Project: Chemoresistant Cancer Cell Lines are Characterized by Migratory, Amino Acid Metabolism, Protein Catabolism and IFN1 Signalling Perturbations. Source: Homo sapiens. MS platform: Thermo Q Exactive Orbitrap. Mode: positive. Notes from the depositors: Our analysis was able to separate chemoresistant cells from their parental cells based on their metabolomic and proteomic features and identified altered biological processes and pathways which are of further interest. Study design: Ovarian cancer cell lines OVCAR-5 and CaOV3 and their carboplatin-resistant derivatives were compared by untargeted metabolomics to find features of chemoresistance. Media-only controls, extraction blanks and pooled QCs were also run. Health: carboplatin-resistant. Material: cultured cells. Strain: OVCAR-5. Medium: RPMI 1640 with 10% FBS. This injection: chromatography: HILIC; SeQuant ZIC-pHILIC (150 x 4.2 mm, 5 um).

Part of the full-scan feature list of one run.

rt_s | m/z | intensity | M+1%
58 | 145.0012 | 3.8e6 | -
87 | 145.0029 | 3.6e6 | -
173 | 105.9537 | 1.1e7 | 4
181 | 492.3236 | 4.9e6 | 44
185 | 934.6399 | 5.2e6 | 60
186 | 1194.8188 | 1.2e7 | 87
187 | 680.4783 | 1.4e8 | 47
187 | 663.4532 | 4.1e7 | 43
187 | 490.3447 | 7.3e6 | 29
187 | 473.3180 | 5.1e6 | 41
189 | 386.3263 | 8.1e6 | 19
190 | 750.4058 | 1.0e8 | 46
190 | 709.3769 | 1.3e7 | 50
191 | 391.2840 | 1.0e8 | 27
191 | 742.6366 | 3.0e7 | 42
191 | 149.0231 | 1.3e7 | -
191 | 665.4608 | 4.2e6 | 24
191 | 1000.7875 | 4.0e6 | 76
191 | 839.3392 | 3.8e6 | 56
191 | 403.2325 | 6.1e6 | 23
192 | 586.5405 | 1.2e7 | -
192 | 741.6397 | 7.2e6 | -
192 | 782.5669 | 6.2e6 | -
192 | 226.1801 | 4.4e6 | -
192 | 810.5988 | 4.2e6 | -
192 | 228.1957 | 3.9e6 | -
193 | 675.6753 | 6.2e6 | -
193 | 647.4586 | 5.7e6 | 45
194 | 338.3415 | 1.6e8 | 25
194 | 784.5837 | 1.2e7 | 53
194 | 614.5712 | 6.7e6 | -
194 | 794.6062 | 3.7e6 | -
195 | 376.3418 | 5.7e7 | 23
195 | 758.5679 | 5.3e7 | 48
195 | 732.5525 | 4.3e7 | 48
195 | 359.3153 | 2.2e7 | 24
195 | 730.5366 | 1.0e7 | 48
195 | 704.5208 | 9.3e6 | 50
195 | 355.3680 | 8.8e6 | 27
195 | 808.5837 | 5.9e6 | 53
195 | 341.3041 | 5.5e6 | -
195 | 349.3140 | 5.2e6 | -
195 | 354.3364 | 4.1e6 | -
196 | 587.5440 | 4.5e6 | 35
196 | 756.5524 | 4.1e6 | -
197 | 786.5994 | 5.7e7 | -
197 | 714.6049 | 4.7e7 | 44
197 | 336.3262 | 6.5e6 | 28
197 | 706.5347 | 3.7e6 | -
197 | 744.5874 | 3.7e6 | -
197 | 310.3103 | 3.6e6 | -
198 | 450.3789 | 4.0e6 | 36
198 | 313.2731 | 4.0e6 | 34
200 | 761.5867 | 2.0e7 | -
200 | 713.6081 | 1.2e7 | -
201 | 718.5776 | 8.0e6 | 51
201 | 401.3420 | 7.3e6 | 30
201 | 787.6030 | 2.6e7 | 38
201 | 746.6039 | 6.1e6 | -
201 | 422.3476 | 4.1e6 | 30
202 | 393.2858 | 1.0e8 | 25
202 | 760.5827 | 4.6e7 | -
202 | 686.5734 | 4.0e7 | -
202 | 279.1589 | 1.0e7 | 20
202 | 390.3211 | 9.4e6 | 27
202 | 703.5737 | 8.9e6 | 40
202 | 716.6108 | 6.1e6 | -
202 | 762.5907 | 5.9e6 | 26
202 | 701.5578 | 4.5e6 | 55
203 | 685.5766 | 9.8e6 | -
204 | 376.2590 | 2.1e7 | 24
204 | 747.6155 | 3.5e6 | -
205 | 348.3106 | 2.4e7 | -
205 | 331.2841 | 1.5e7 | 21
206 | 387.3101 | 2.1e8 | 25
206 | 404.3368 | 2.2e7 | 21
207 | 687.5765 | 1.7e7 | 25
207 | 369.2997 | 1.5e7 | 25
207 | 351.2889 | 4.2e6 | -
207 | 744.5966 | 4.0e6 | 57
208 | 246.1521 | 3.8e6 | -
208 | 286.2376 | 3.7e6 | 27
210 | 409.2923 | 9.1e6 | -
211 | 290.1419 | 1.5e7 | 18
214 | 658.5424 | 3.7e6 | -
218 | 367.1320 | 1.5e7 | 22
220 | 288.2533 | 3.7e6 | -
221 | 331.2050 | 3.7e6 | 26
222 | 381.2973 | 1.1e7 | 27
222 | 522.3558 | 5.7e6 | -
223 | 353.2661 | 9.9e6 | 23
228 | 207.1591 | 1.6e8 | 10
228 | 151.0965 | 8.0e6 | 8
229 | 224.1856 | 1.2e8 | 10
229 | 186.1125 | 5.9e6 | -
232 | 335.1058 | 1.0e8 | 18
232 | 160.0427 | 3.2e7 | 7
232 | 176.0705 | 1.2e7 | 12
232 | 357.0877 | 9.5e6 | 26
232 | 251.1852 | 4.7e6 | 13
233 | 352.1323 | 3.9e7 | 19
233 | 482.3602 | 4.7e6 | -
234 | 496.3399 | 7.8e6 | -
238 | 172.0969 | 1.4e7 | 10
238 | 340.7609 | 1.2e7 | -
245 | 558.4538 | 5.2e7 | -
246 | 309.1266 | 1.0e8 | 16
246 | 244.1907 | 5.5e6 | 17
247 | 226.1801 | 3.7e6 | -
249 | 220.1907 | 7.8e6 | 10
249 | 203.1642 | 6.3e6 | 12
249 | 430.3335 | 5.0e6 | 24
249 | 185.1537 | 1.2e7 | -
249 | 167.1431 | 6.2e6 | 14
250 | 680.5185 | 5.7e6 | -
251 | 559.4570 | 1.8e7 | 22
251 | 557.4571 | 1.3e7 | -
253 | 586.4855 | 4.0e7 | 38
253 | 585.4886 | 1.0e7 | -
259 | 190.0897 | 2.1e7 | 9
263 | 259.2202 | 6.0e6 | -
265 | 357.0877 | 3.7e6 | -
274 | 281.0953 | 2.4e7 | 15
275 | 244.2012 | 3.5e7 | -
276 | 352.1323 | 3.1e7 | 19
276 | 180.1020 | 2.6e7 | 12
276 | 176.0742 | 1.7e7 | 7
276 | 240.1230 | 7.9e6 | 14
276 | 325.1215 | 7.2e6 | 16
277 | 599.4014 | 2.9e7 | 35
277 | 236.1855 | 8.4e6 | -
277 | 425.1376 | 6.7e6 | 19
277 | 300.2038 | 6.7e6 | -
277 | 204.1231 | 6.6e6 | -
277 | 616.4278 | 6.2e6 | -
277 | 252.1441 | 5.8e6 | -
277 | 219.1590 | 5.4e6 | -
277 | 372.2492 | 5.3e6 | -
277 | 217.1071 | 4.8e6 | -
277 | 235.1175 | 3.7e6 | -
277 | 201.1123 | 3.6e6 | -
277 | 227.1754 | 1.4e8 | 13
277 | 194.0813 | 3.7e7 | 12
277 | 456.1258 | 1.6e7 | 23
277 | 195.1228 | 7.7e6 | 8
277 | 462.3491 | 3.9e6 | 31
281 | 353.2659 | 3.6e6 | -
283 | 381.2972 | 4.9e6 | -
287 | 373.2330 | 1.1e8 | -
289 | 374.2364 | 2.2e7 | 14
298 | 144.9915 | 5.2e6 | -
302 | 349.2643 | 6.4e6 | -
306 | 212.0951 | 8.0e7 | 8
306 | 171.1129 | 7.5e6 | -
306 | 118.0864 | 6.7e6 | -
307 | 234.0770 | 8.1e6 | -
307 | 162.0584 | 3.8e6 | -
321 | 236.9170 | 7.9e6 | -
323 | 121.9663 | 5.5e6 | -
334 | 128.0708 | 5.0e6 | -
335 | 114.0915 | 4.4e7 | 8
335 | 298.0967 | 2.3e7 | 16
335 | 160.0758 | 1.2e7 | -
335 | 174.0762 | 7.5e6 | 12
335 | 144.9702 | 4.6e6 | -
338 | 144.9822 | 6.3e8 | 4
338 | 233.9148 | 1.6e8 | -
338 | 235.9129 | 1.3e8 | -
338 | 192.8876 | 9.0e6 | -
338 | 194.8858 | 8.1e6 | -
338 | 246.1699 | 6.5e6 | -
339 | 237.9111 | 3.2e7 | 6
339 | 103.9555 | 3.0e7 | 3
339 | 145.9792 | 5.1e6 | -
340 | 144.9940 | 5.3e6 | -
342 | 234.9189 | 8.3e6 | -
347 | 353.1163 | 1.5e7 | 20
355 | 323.8507 | 5.1e6 | -
358 | 324.8454 | 8.6e7 | -
358 | 322.8473 | 6.4e7 | -
361 | 328.8417 | 6.0e6 | -
362 | 144.9869 | 7.6e6 | -
363 | 375.0982 | 3.7e6 | -
364 | 326.8436 | 4.1e7 | -
364 | 325.8489 | 6.4e6 | -
368 | 414.7811 | 3.6e6 | -
374 | 281.8196 | 4.2e6 | -
375 | 283.8177 | 5.8e6 | -
381 | 417.7746 | 7.8e6 | -
382 | 413.7782 | 3.6e7 | -
382 | 411.7800 | 2.1e7 | -
382 | 502.7113 | 1.5e7 | -
383 | 415.7764 | 2.4e7 | -
404 | 500.7132 | 6.3e6 | -
405 | 504.7094 | 1.4e7 | -
408 | 506.7078 | 6.0e6 | -
409 | 595.6401 | 3.8e6 | -
409 | 591.6440 | 5.4e6 | 14
414 | 387.2486 | 3.6e6 | 29
416 | 701.4928 | 7.9e6 | -
416 | 176.0740 | 5.5e6 | -
417 | 453.3436 | 2.7e8 | 27
417 | 679.5107 | 1.4e8 | 41
417 | 470.3702 | 8.3e7 | 28
417 | 696.5374 | 3.0e7 | 41
417 | 453.8452 | 1.3e7 | 8
417 | 244.2012 | 7.3e6 | -
417 | 475.3258 | 5.5e6 | -
418 | 340.2593 | 2.1e8 | 41
419 | 227.1754 | 3.9e8 | 12
419 | 281.0954 | 1.7e7 | 14
419 | 352.1323 | 1.5e7 | 16
419 | 218.2115 | 6.5e6 | 20
419 | 151.0966 | 5.7e6 | -
421 | 524.2657 | 4.7e6 | -
422 | 298.0966 | 5.0e8 | 12
422 | 355.0632 | 1.0e8 | 21
422 | 194.0813 | 8.5e7 | 10
422 | 136.0614 | 2.1e7 | 5
422 | 162.0585 | 2.1e7 | 6
422 | 134.0813 | 1.7e7 | -
422 | 192.0689 | 1.6e7 | -
422 | 174.0549 | 1.1e7 | -
422 | 491.1711 | 9.5e6 | -
422 | 206.0846 | 9.3e6 | -
422 | 425.1375 | 7.8e6 | -
422 | 360.0183 | 7.6e6 | 14
422 | 279.0908 | 7.0e6 | -
422 | 413.2881 | 6.5e6 | -
422 | 181.1084 | 6.0e6 | -
422 | 652.1529 | 5.8e6 | -
422 | 316.1290 | 4.8e6 | -
422 | 105.0336 | 4.5e6 | -
422 | 211.1079 | 4.3e6 | -
422 | 190.0524 | 3.9e6 | -
422 | 144.0656 | 3.8e6 | -
422 | 252.1441 | 3.7e6 | -
423 | 123.0554 | 5.5e8 | 7
423 | 167.0928 | 1.7e8 | 7
423 | 174.0762 | 3.6e7 | 7
423 | 180.0656 | 2.8e7 | 12
423 | 128.0707 | 2.1e7 | 9
423 | 205.0642 | 6.8e6 | -
423 | 471.1659 | 4.1e6 | 28
423 | 599.4015 | 3.6e6 | -
424 | 114.0551 | 4.9e6 | -
425 | 263.0959 | 9.2e6 | 15
426 | 148.0427 | 1.0e8 | 6
428 | 152.0498 | 6.7e6 | -
430 | 176.0377 | 1.0e7 | -
431 | 246.1699 | 5.6e7 | 14
437 | 456.1259 | 1.8e7 | 22
448 | 234.0770 | 6.1e6 | 11
454 | 146.0271 | 8.5e6 | -
463 | 170.0813 | 2.6e8 | 9
463 | 152.0707 | 1.4e7 | -
463 | 134.0601 | 3.9e6 | -
466 | 616.4058 | 5.4e6 | -
469 | 615.4033 | 1.4e7 | -
472 | 232.1544 | 9.5e7 | 12
472 | 168.0656 | 9.0e6 | 10
475 | 481.2115 | 6.4e6 | 29
485 | 112.0870 | 4.2e6 | -
490 | 373.2332 | 5.3e6 | -
490 | 206.0844 | 3.7e6 | -
495 | 145.0015 | 4.4e6 | -
500 | 220.0820 | 1.1e7 | 10
500 | 228.2686 | 4.1e6 | -
506 | 180.0656 | 2.0e7 | -
506 | 242.0999 | 9.9e6 | -
508 | 176.0377 | 4.2e6 | -
509 | 191.0486 | 1.6e7 | -
511 | 214.0821 | 4.3e6 | -
511 | 88.0216 | 3.8e6 | -
512 | 220.1180 | 2.1e8 | 10
512 | 202.1074 | 3.6e6 | -
514 | 134.0271 | 1.2e8 | 4
514 | 138.0342 | 5.2e6 | -
515 | 222.1157 | 9.3e7 | 9
515 | 572.2268 | 3.6e6 | 28
516 | 574.2251 | 1.2e7 | 31
519 | 245.0953 | 1.1e7 | 12
519 | 597.2056 | 4.9e6 | 34
519 | 564.2042 | 3.8e6 | 32
520 | 353.1162 | 4.1e8 | 19
520 | 705.2251 | 3.9e7 | 42
520 | 160.0423 | 5.3e6 | -
520 | 309.1265 | 1.8e7 | 18
520 | 258.1083 | 4.7e6 | -
521 | 727.2073 | 9.2e6 | -
523 | 198.0874 | 5.6e7 | 10
524 | 728.2100 | 3.7e6 | -
525 | 375.0982 | 1.1e7 | -
526 | 214.0910 | 6.9e6 | 11
530 | 370.1541 | 6.7e6 | -
532 | 205.0820 | 6.9e6 | 10
534 | 144.9621 | 3.7e6 | -
535 | 290.1233 | 1.9e7 | -
536 | 144.9917 | 4.9e6 | -
537 | 144.9941 | 4.3e6 | -
538 | 218.1387 | 1.7e7 | 11
538 | 255.0976 | 4.1e6 | 14
540 | 146.0813 | 1.5e7 | 7
540 | 132.0656 | 9.8e6 | 7
544 | 121.9663 | 5.3e6 | -
546 | 144.9822 | 5.0e8 | -
546 | 146.9804 | 2.3e8 | -
546 | 103.9555 | 2.5e7 | -
546 | 236.9171 | 7.3e6 | -
546 | 194.8858 | 7.0e6 | -
546 | 171.0765 | 6.7e6 | 9
547 | 105.9537 | 1.3e7 | -
550 | 234.9189 | 7.3e6 | -
550 | 145.9793 | 4.1e6 | -
550 | 144.9703 | 4.1e6 | -
554 | 373.2331 | 3.9e7 | 22
555 | 166.0726 | 4.8e6 | -
555 | 229.1547 | 3.8e6 | -
556 | 325.1538 | 8.1e6 | -
559 | 289.0467 | 7.4e7 | 9
559 | 227.1251 | 5.3e7 | 7
559 | 217.0145 | 2.3e7 | 6
559 | 307.9451 | 5.7e6 | 9
560 | 114.0663 | 8.6e8 | 5
560 | 396.8778 | 5.3e6 | -
560 | 115.0636 | 1.0e7 | -
560 | 305.9471 | 6.1e6 | -
560 | 394.8795 | 3.8e6 | -
560 | 136.0481 | 3.7e6 | -
567 | 147.9836 | 1.0e7 | -
572 | 141.0659 | 6.3e6 | -
572 | 294.1546 | 5.3e6 | 21
578 | 377.1740 | 7.2e6 | -
580 | 166.0863 | 4.1e8 | 10
581 | 120.0809 | 9.4e7 | 10
581 | 130.1591 | 1.2e7 | 14
581 | 129.1047 | 9.6e6 | -
582 | 176.1136 | 5.0e7 | -
582 | 190.0711 | 1.8e7 | 9
582 | 144.0657 | 5.1e6 | -
589 | 171.1129 | 7.0e6 | -
597 | 86.0965 | 5.5e6 | -
608 | 221.0921 | 4.2e6 | -
611 | 115.0867 | 2.4e7 | 6
614 | 132.0938 | 8.6e6 | -
614 | 92.1104 | 5.7e6 | -
614 | 134.1058 | 5.2e6 | -
614 | 132.0855 | 4.6e6 | -
614 | 132.1421 | 4.1e6 | -
615 | 204.1232 | 9.8e7 | 10
615 | 132.0915 | 8.0e6 | -
615 | 132.1154 | 5.0e6 | -
615 | 133.0994 | 4.6e6 | -
617 | 132.1020 | 1.3e9 | 7
618 | 139.1192 | 9.1e7 | -
618 | 173.1285 | 4.2e6 | -
618 | 87.0999 | 3.7e6 | -
619 | 261.1444 | 2.6e7 | 14
621 | 209.0922 | 1.1e7 | 13
622 | 475.3257 | 4.1e6 | -
626 | 130.0500 | 6.9e8 | 6
626 | 259.0924 | 2.5e8 | 11
626 | 171.0765 | 1.6e7 | 10
626 | 152.0319 | 1.0e7 | -
627 | 281.0742 | 7.0e6 | -
628 | 797.2437 | 5.2e6 | 33
628 | 130.0659 | 3.6e6 | -
630 | 130.0581 | 4.7e6 | -
630 | 130.0601 | 4.5e6 | -
630 | 132.0540 | 4.4e6 | -
630 | 130.0690 | 3.7e6 | -
631 | 162.0762 | 2.5e7 | 8
633 | 239.1060 | 6.1e6 | 10
636 | 130.0862 | 7.9e6 | 8
643 | 343.1895 | 1.3e7 | 16
643 | 132.0884 | 4.7e6 | -
644 | 132.0852 | 4.4e6 | -
645 | 132.1102 | 6.6e6 | 16
645 | 132.1155 | 4.7e6 | -
646 | 132.0938 | 7.7e6 | -
646 | 133.0995 | 3.7e6 | -
647 | 118.0864 | 8.2e8 | 5
647 | 86.0965 | 6.2e7 | -
648 | 132.1125 | 6.7e6 | -
648 | 132.1214 | 4.9e6 | -
649 | 221.0346 | 5.8e6 | -
650 | 132.1186 | 4.2e6 | -
653 | 180.1156 | 4.1e6 | -
655 | 121.0721 | 3.6e7 | 3
657 | 236.9171 | 4.7e6 | -
660 | 189.0736 | 5.1e6 | -
661 | 148.0605 | 7.8e6 | -
662 | 119.0553 | 1.4e7 | -
665 | 411.7801 | 5.7e6 | -
665 | 228.0979 | 5.5e6 | 12
666 | 253.0067 | 3.3e7 | 8
666 | 211.9801 | 9.2e6 | 6
667 | 150.0584 | 4.3e8 | 5
667 | 133.0319 | 6.0e7 | 6
667 | 361.1460 | 9.2e6 | 19
